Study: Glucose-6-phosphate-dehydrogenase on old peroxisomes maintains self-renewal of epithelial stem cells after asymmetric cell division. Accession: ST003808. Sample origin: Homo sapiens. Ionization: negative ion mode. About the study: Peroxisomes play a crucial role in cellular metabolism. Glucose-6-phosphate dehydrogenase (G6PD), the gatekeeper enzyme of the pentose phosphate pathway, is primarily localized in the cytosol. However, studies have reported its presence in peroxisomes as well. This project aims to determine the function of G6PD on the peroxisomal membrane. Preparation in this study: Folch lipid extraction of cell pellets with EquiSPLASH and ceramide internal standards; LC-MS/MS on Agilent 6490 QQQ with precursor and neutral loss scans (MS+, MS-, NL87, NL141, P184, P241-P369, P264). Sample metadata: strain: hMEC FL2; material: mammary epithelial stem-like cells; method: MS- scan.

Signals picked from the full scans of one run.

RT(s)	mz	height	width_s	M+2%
1256	521.000	1.7e3	31	-
1279	442.900	3.9e2	31	-
1298	400.900	5.1e2	34	-
1301	453.000	9.3e2	25	-
1309	656.900	5.3e2	22	-
1326	520.900	5.0e3	79	-
1363	470.000	3.7e2	20	-
1402	588.900	1.6e3	17	-
1430	520.900	1.3e3	73	-
1472	452.900	1.6e3	67	-
1478	401.900	7.6e2	95	-
1506	402.000	6.0e2	22	-
1508	588.900	1.5e3	50	-
1508	578.900	6.7e2	22	-
1511	400.900	4.8e2	17	-
1514	646.900	4.2e2	17	-
1517	520.900	1.2e3	31	-
1528	656.900	8.2e2	31	-
1536	401.900	6.2e2	22	-
1556	401.900	8.8e2	20	-
1562	520.900	1.4e3	31	-
1595	452.900	1.6e3	93	-
1601	615.900	8.5e2	14	-
